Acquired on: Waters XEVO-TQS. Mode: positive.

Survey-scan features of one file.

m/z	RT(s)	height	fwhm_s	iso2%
363.947	1085	4.2e6	25	-
140.841	1085	3.6e6	41	-
243.211	1085	3.4e6	38	-
152.109	1085	2.7e6	16	-
158.319	1089	7.0e6	165	-
81.683	1089	5.2e6	187	-
145.323	1089	4.8e6	82	-
201.150	1089	4.2e6	70	-
195.260	1089	3.8e6	47	-
195.132	1089	3.8e6	38	-
304.028	1089	3.5e6	60	-
210.240	1089	3.4e6	57	-
81.171	1092	4.6e6	70	-
147.244	1092	4.6e6	174	-
162.737	1092	4.2e6	51	-
364.267	1092	3.9e6	85	-
206.655	1092	3.5e6	44	-
345.574	1092	3.3e6	38	-
97.817	1092	2.7e6	32	-
81.427	1095	6.1e6	54	-
147.051	1095	5.9e6	304	-
201.918	1095	5.1e6	89	-
81.619	1095	4.8e6	85	-
141.802	1095	4.4e6	70	-
171.252	1095	3.9e6	41	-
227.206	1095	3.0e6	19	-
164.914	1098	5.1e6	85	-
228.294	1098	5.1e6	54	-
345.638	1098	4.6e6	130	-
148.588	1098	4.5e6	54	-
97.881	1098	4.3e6	25	-
247.692	1098	4.1e6	98	-
199.997	1098	3.8e6	63	-
364.139	1098	3.7e6	82	-
248.332	1098	3.5e6	76	-
123.235	1098	3.1e6	25	-
337.252	1101	6.8e6	199	-
227.078	1101	4.8e6	32	-
150.189	1101	4.7e6	82	-
243.275	1101	4.1e6	41	-
275.924	1101	3.7e6	28	-
183.608	1101	3.6e6	133	-
183.160	1104	4.9e6	89	-
191.098	1104	4.8e6	32	-
81.363	1104	4.6e6	92	-
210.176	1104	4.5e6	47	-
153.902	1104	4.4e6	89	-
183.672	1104	4.3e6	79	-
190.970	1104	4.1e6	41	-
126.116	1104	3.9e6	41	-
184.312	1104	3.8e6	38	-
165.298	1104	3.6e6	32	-
170.868	1104	3.6e6	28	-
192.891	1104	3.1e6	47	-
122.403	1108	5.0e6	149	-
199.357	1108	4.9e6	111	-
226.437	1108	4.7e6	98	-
202.110	1108	3.8e6	79	-
246.219	1108	3.6e6	25	-
203.134	1108	3.6e6	35	-
199.933	1108	3.2e6	54	-
205.247	1108	3.1e6	35	-
364.011	1111	5.1e6	85	-
248.268	1111	4.5e6	98	-
304.284	1111	3.3e6	35	-
331.747	1111	2.9e6	25	-
338.148	1114	4.3e6	123	-
228.166	1114	3.6e6	79	-
153.774	1114	3.5e6	136	-
200.894	1114	3.5e6	92	-
153.710	1114	3.4e6	44	-
275.220	1117	5.5e6	133	-
228.038	1117	4.1e6	66	-
182.391	1117	4.1e6	47	-
140.969	1117	4.0e6	54	-
81.811	1117	3.8e6	25	-
227.014	1117	3.7e6	60	-
81.107	1117	3.4e6	66	-
190.906	1117	3.4e6	32	-
171.188	1117	3.4e6	25	-
181.303	1120	5.1e6	152	-
147.179	1120	5.0e6	234	-
363.883	1120	4.4e6	22	-
171.124	1120	4.4e6	41	-
142.058	1120	4.1e6	104	-
183.288	1120	4.0e6	38	-
194.940	1120	3.7e6	73	-
245.899	1120	3.7e6	51	-
191.162	1120	3.6e6	19	-
363.755	1120	3.6e6	16	-
200.125	1123	4.6e6	79	-
364.075	1123	4.2e6	70	-
98.138	1123	4.0e6	92	-
149.356	1123	3.7e6	38	-
131.622	1123	3.1e6	22	-
81.235	1126	5.4e6	98	-
276.052	1126	4.7e6	57	-
205.183	1126	4.4e6	44	-
182.648	1126	3.8e6	66	-
181.559	1126	3.7e6	35	-
